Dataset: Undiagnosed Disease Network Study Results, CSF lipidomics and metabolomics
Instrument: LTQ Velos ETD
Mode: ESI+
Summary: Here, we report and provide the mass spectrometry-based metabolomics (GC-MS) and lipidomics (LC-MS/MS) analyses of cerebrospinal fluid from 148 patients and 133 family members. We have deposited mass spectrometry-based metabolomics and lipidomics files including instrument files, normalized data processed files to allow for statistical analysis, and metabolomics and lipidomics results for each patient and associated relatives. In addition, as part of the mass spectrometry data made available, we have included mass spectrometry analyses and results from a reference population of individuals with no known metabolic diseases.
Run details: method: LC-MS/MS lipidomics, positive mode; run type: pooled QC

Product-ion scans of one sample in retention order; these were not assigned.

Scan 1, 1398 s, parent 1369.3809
VS (over 60%) | 1334.2003
S (25 to 60%) | 355.0941 / 429.1589
M (5 to 25%) | 341.0350 / 356.1303 / 430.0774 / 445.1590 / 503.0808 / 504.1567 / 1333.1594

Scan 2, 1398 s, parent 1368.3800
VS (over 60%) | 1333.0623
S (25 to 60%) | 354.9805 / 429.0226 / 1331.8412
M (5 to 25%) | 280.9443 / 325.0483 / 340.9915 / 371.1360 / 503.0766 / 1330.5824

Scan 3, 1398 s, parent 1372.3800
VS (over 60%) | 1336.6865 / 1337.4275
S (25 to 60%) | 355.1056 / 429.1712 / 430.0989
M (5 to 25%) | 356.2288 / 431.1235 / 503.0817 / 504.1592 / 1335.8772

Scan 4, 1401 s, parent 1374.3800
VS (over 60%) | 187.2173 / 207.7786 / 222.7407 / 255.7181 / 301.1460 / 533.2628 / 736.3776 / 979.1337 / 1109.4617 / 1258.8110

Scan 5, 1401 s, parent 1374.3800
VS (over 60%) | 1339.1814
S (25 to 60%) | 1338.1818
M (5 to 25%) | 342.9429 / 355.8400 / 357.1358 / 429.3271 / 430.1812 / 431.1344 / 432.1271 / 505.1793

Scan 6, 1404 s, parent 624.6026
VS (over 60%) | 211.0496 / 313.3025 / 383.3897 / 537.0766 / 566.6624 / 568.3909 / 588.5101 / 606.2851 / 607.4948 / 616.5575

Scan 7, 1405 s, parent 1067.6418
VS (over 60%) | 955.5190
M (5 to 25%) | 899.4566 / 1011.5816

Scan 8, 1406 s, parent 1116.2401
VS (over 60%) | 980.1475 / 1068.0533 / 1088.7439
S (25 to 60%) | 1029.0038 / 1059.8877 / 1074.8381 / 1082.1830 / 1083.8556 / 1100.0842
M (5 to 25%) | 1076.8458

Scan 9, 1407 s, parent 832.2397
VS (over 60%) | 355.0705
S (25 to 60%) | 221.0846 / 281.0514 / 341.0182
M (5 to 25%) | 147.0659 / 149.0450 / 266.9994 / 285.0098 / 299.0622 / 415.0373

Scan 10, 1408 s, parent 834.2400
VS (over 60%) | 221.0846 / 281.0514 / 355.0705 / 357.0681
S (25 to 60%) | 147.0658 / 149.0450 / 283.0487 / 299.0619 / 341.0180 / 356.0711

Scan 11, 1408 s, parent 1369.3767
VS (over 60%) | 1335.2579
M (5 to 25%) | 340.9127 / 355.0691 / 429.1813 / 430.1357 / 431.2688 / 504.1720 / 1312.1018 / 1318.8291 / 1334.3655

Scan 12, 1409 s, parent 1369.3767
VS (over 60%) | 1334.0157
S (25 to 60%) | 355.0347 / 355.9878 / 503.0692
M (5 to 25%) | 340.9908 / 429.0959 / 430.1088 / 504.1460 / 1301.9564 / 1317.7291

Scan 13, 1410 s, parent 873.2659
VS (over 60%) | 813.5731 / 837.3832 / 856.0137
S (25 to 60%) | 452.4622 / 597.4454 / 689.6714 / 812.6364 / 829.7986 / 854.9141 / 856.6489

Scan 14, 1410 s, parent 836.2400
VS (over 60%) | 357.0673
S (25 to 60%) | 149.0446 / 221.0842 / 223.0807 / 281.0509 / 282.0510 / 283.0481 / 355.0702 / 356.0703 / 358.0681

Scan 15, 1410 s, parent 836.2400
VS (over 60%) | 357.0271
S (25 to 60%) | 355.0474 / 356.0356 / 358.0475 / 359.0240
M (5 to 25%) | 281.0191 / 282.0172 / 283.0240 / 431.0445 / 505.0596

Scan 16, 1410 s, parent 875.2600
VS (over 60%) | 469.4521 / 816.3907 / 824.6714 / 856.7029
S (25 to 60%) | 712.4108 / 753.7009 / 815.4206 / 845.6697 / 847.8691 / 865.6663

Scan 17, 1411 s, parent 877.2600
VS (over 60%) | 788.9817 / 859.7217
S (25 to 60%) | 535.0494 / 539.9825 / 676.6844 / 730.0115 / 813.6224 / 817.6905 / 826.7477 / 841.7021

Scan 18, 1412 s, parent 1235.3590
VS (over 60%) | 1187.2925
S (25 to 60%) | 280.9313 / 355.0365 / 428.9740 / 430.1218 / 503.1868 / 505.0793 / 1186.5586 / 1201.2467
M (5 to 25%) | 1185.5277

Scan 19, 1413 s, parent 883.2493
VS (over 60%) | 823.6171 / 824.7140
S (25 to 60%) | 822.6528 / 864.6206 / 865.5983
M (5 to 25%) | 465.3659 / 825.6234 / 846.7491 / 847.7610 / 853.7482

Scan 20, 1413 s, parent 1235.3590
VS (over 60%) | 1186.1796
S (25 to 60%) | 355.0113 / 429.0434 / 503.1593 / 1185.3925 / 1200.3125
M (5 to 25%) | 281.0208 / 341.1058 / 429.9459 / 504.1942

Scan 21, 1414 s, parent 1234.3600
VS (over 60%) | 1184.5936 / 1185.2653
S (25 to 60%) | 355.0166 / 429.0185 / 503.1644 / 1199.4181
M (5 to 25%) | 281.1404 / 445.1828 / 577.0475 / 1183.3464

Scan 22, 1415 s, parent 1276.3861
VS (over 60%) | 1189.1107
S (25 to 60%) | 1041.0647 / 1260.1123
M (5 to 25%) | 669.0497 / 983.8470 / 1114.3354 / 1115.2736 / 1176.7151 / 1200.5940 / 1225.5706

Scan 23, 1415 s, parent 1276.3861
VS (over 60%) | 1188.1233 / 1257.8324 / 1259.1866
S (25 to 60%) | 1019.0205 / 1026.0521 / 1040.3400 / 1098.9615 / 1114.1188 / 1114.8794 / 1217.2689

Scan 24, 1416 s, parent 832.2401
VS (over 60%) | 355.0702
S (25 to 60%) | 221.0843 / 281.0511 / 341.0176
M (5 to 25%) | 147.0656 / 149.0448 / 266.9989 / 285.0096 / 299.0618 / 415.0369

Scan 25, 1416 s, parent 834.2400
VS (over 60%) | 221.0843 / 281.0511 / 355.0703 / 357.0677
S (25 to 60%) | 149.0448 / 283.0484 / 299.0617 / 341.0175 / 356.0707
M (5 to 25%) | 282.0509

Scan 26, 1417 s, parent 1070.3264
VS (over 60%) | 355.0410 / 371.1277
S (25 to 60%) | 341.0587 / 372.1388 / 429.9984 / 445.1562 / 446.1336 / 982.8974 / 1014.5613 / 1015.6255

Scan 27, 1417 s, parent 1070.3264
VS (over 60%) | 355.0884 / 445.1245 / 1013.5359 / 1014.5911
S (25 to 60%) | 341.0672 / 371.1686 / 429.0554 / 1012.3624
M (5 to 25%) | 281.0859 / 503.1735

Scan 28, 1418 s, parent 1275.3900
VS (over 60%) | 1186.9907 / 1258.0884
S (25 to 60%) | 1239.1730 / 1240.0820
M (5 to 25%) | 1025.1089 / 1099.0581 / 1123.4602 / 1216.4583 / 1217.2549 / 1218.1136

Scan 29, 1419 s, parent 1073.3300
VS (over 60%) | 356.2047 / 446.1318 / 1054.7681
S (25 to 60%) | 268.9986 / 358.1409 / 370.9406 / 430.2350 / 728.6459 / 1030.3201 / 1037.7738

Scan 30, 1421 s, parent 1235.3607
VS (over 60%) | 1187.3116
S (25 to 60%) | 1186.2560 / 1201.2676
M (5 to 25%) | 283.0915 / 355.0836 / 429.9867 / 503.1716 / 743.1616 / 1200.1816 / 1217.4802

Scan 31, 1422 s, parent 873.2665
VS (over 60%) | 796.6340 / 813.4857 / 814.5980
S (25 to 60%) | 797.6615 / 838.5154 / 854.8401 / 856.5745
M (5 to 25%) | 652.6022 / 836.6049 / 837.6378

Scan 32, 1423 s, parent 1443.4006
VS (over 60%) | 1409.0432
S (25 to 60%) | 429.0277
M (5 to 25%) | 340.9871 / 355.0800 / 430.0515 / 431.1062 / 503.1381 / 504.0952 / 505.1025 / 1408.0433

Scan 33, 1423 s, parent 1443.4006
VS (over 60%) | 1408.1256
S (25 to 60%) | 354.9948 / 429.0731 / 1407.1260
M (5 to 25%) | 340.8965 / 356.0509 / 430.1061 / 445.0537 / 503.1613 / 504.1467

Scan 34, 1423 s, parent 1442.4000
VS (over 60%) | 428.9944 / 1407.1232
S (25 to 60%) | 355.0320 / 503.1562 / 1405.9486
M (5 to 25%) | 324.9505 / 341.0367 / 371.1559 / 445.1812 / 577.0250

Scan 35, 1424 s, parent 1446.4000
VS (over 60%) | 1410.2145 / 1411.1516
S (25 to 60%) | 429.0413
M (5 to 25%) | 326.9748 / 355.0316 / 430.1076 / 431.1413 / 504.2589 / 505.1469 / 1409.2168

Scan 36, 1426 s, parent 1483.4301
VS (over 60%) | 1430.1725 / 1438.8245
S (25 to 60%) | 748.5181 / 853.4456 / 1038.2251 / 1239.8167 / 1260.9099 / 1394.0641 / 1434.9183 / 1466.2167

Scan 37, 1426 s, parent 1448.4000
VS (over 60%) | 134.9907 / 159.1488 / 375.4171 / 466.2361 / 596.3143 / 661.1296 / 735.4590 / 759.2485 / 798.4407 / 1264.8645

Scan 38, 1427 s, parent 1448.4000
VS (over 60%) | 1448.3895
M (5 to 25%) | 1413.3022
W (up to 5%) | 355.0461 / 357.0655 / 430.1750 / 431.0369 / 432.2081 / 523.1375 / 1397.3070 / 1412.3026

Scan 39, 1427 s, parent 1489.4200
VS (over 60%) | 1447.5254 / 1453.4114 / 1473.3351 / 1474.2776
S (25 to 60%) | 374.9913 / 812.6915 / 839.3528 / 1174.0258 / 1385.0775 / 1429.0317

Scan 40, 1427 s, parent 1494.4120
VS (over 60%) | 1114.1907 / 1436.2285 / 1444.1284 / 1450.0988 / 1451.2784 / 1452.0569 / 1456.8591 / 1476.6968
S (25 to 60%) | 1380.0258 / 1421.8914

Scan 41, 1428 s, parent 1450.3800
VS (over 60%) | 93.9920 / 117.1127 / 147.8128 / 247.0498 / 389.8311 / 410.8024 / 457.7429 / 766.8145 / 1266.3801 / 1307.0289

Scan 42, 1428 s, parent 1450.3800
VS (over 60%) | 1415.0850

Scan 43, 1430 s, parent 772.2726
VS (over 60%) | 221.0842
S (25 to 60%) | 149.0449 / 207.0322 / 225.0431 / 281.0513
M (5 to 25%) | 147.0658 / 239.0947 / 295.1029 / 299.0631 / 369.1235

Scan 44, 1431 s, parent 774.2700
VS (over 60%) | 221.0844
S (25 to 60%) | 147.0656 / 149.0449 / 207.0323 / 222.0851 / 223.0807 / 225.0430 / 281.0512
M (5 to 25%) | 239.0950 / 295.1031

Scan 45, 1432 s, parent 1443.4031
VS (over 60%) | 1408.2058 / 1409.1176
S (25 to 60%) | 355.1370 / 429.0523 / 430.1387
M (5 to 25%) | 341.1426 / 342.0513 / 372.2016 / 503.1500 / 504.2450

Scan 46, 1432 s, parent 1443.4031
VS (over 60%) | 429.0516 / 1408.3130
S (25 to 60%) | 503.0967 / 1406.5479 / 1407.6478
M (5 to 25%) | 340.9998 / 355.0762 / 430.2369 / 504.0723 / 1392.1718

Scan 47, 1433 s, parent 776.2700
VS (over 60%) | 221.0842 / 223.0810
S (25 to 60%) | 147.0656 / 149.0447 / 207.0321 / 222.0849 / 225.0430 / 227.0384 / 281.0510 / 283.0483

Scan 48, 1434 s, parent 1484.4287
VS (over 60%) | 1309.0289 / 1397.1493
S (25 to 60%) | 1306.9425 / 1323.0574 / 1394.1704 / 1394.8761 / 1424.7458 / 1427.3497 / 1467.1968 / 1469.0509

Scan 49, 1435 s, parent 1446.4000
VS (over 60%) | 1410.6405 / 1411.4810
S (25 to 60%) | 430.4753 / 505.2921 / 1357.3367 / 1387.9978 / 1412.6257
M (5 to 25%) | 431.2020 / 1040.0819 / 1328.3047

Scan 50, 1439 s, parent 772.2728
VS (over 60%) | 221.0844
S (25 to 60%) | 149.0449 / 207.0324 / 225.0430 / 281.0512
M (5 to 25%) | 147.0656 / 239.0950 / 295.1031 / 299.0617 / 355.0700

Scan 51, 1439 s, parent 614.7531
VS (over 60%) | 239.2426
M (5 to 25%) | 151.1874 / 597.4457

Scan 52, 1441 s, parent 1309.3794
VS (over 60%) | 1261.0492
S (25 to 60%) | 429.1484
M (5 to 25%) | 355.1123 / 356.1169 / 430.1526 / 431.1165 / 445.1309 / 502.9993 / 1274.5598 / 1275.4436

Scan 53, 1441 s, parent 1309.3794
VS (over 60%) | 1260.3370
S (25 to 60%) | 355.0746 / 429.1179 / 1259.5493 / 1274.1199
M (5 to 25%) | 281.1655 / 356.0672 / 430.1580 / 503.1916 / 504.1020

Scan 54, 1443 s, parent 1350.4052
VS (over 60%) | 439.2404 / 1051.1675 / 1312.0195 / 1333.7675
S (25 to 60%) | 631.3852 / 902.4260 / 1063.1619 / 1138.3668 / 1173.8832 / 1292.0157

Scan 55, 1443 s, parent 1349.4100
VS (over 60%) | 1091.7677 / 1154.0424 / 1231.7717 / 1330.2047
S (25 to 60%) | 1187.3611 / 1277.5831 / 1289.6541 / 1298.4397 / 1313.2584
M (5 to 25%) | 1084.8809

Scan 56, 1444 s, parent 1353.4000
VS (over 60%) | 1264.7419
S (25 to 60%) | 591.5744 / 669.0198 / 1210.9679 / 1217.7753 / 1296.5908 / 1301.9680 / 1317.6381 / 1336.9648
M (5 to 25%) | 1086.9849

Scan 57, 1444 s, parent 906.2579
VS (over 60%) | 221.0843 / 281.0510 / 341.0177 / 355.0700
S (25 to 60%) | 149.0448 / 225.0429 / 359.0284 / 429.0885
M (5 to 25%) | 147.0655 / 299.0616

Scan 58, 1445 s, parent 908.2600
VS (over 60%) | 221.0843 / 281.0510 / 341.0176 / 355.0701
S (25 to 60%) | 149.0448 / 342.0181 / 343.0157 / 356.0704 / 357.0673 / 359.0281

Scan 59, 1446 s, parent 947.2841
VS (over 60%) | 889.6966 / 897.7280 / 911.6978
S (25 to 60%) | 888.6100 / 929.1549 / 930.6941 / 934.9070
M (5 to 25%) | 903.7822 / 912.6213 / 937.5068

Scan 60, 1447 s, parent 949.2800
VS (over 60%) | 892.8879 / 909.5184 / 910.6520 / 932.0369
S (25 to 60%) | 267.0605 / 720.6172 / 891.8240 / 905.7819 / 912.9826 / 928.7775
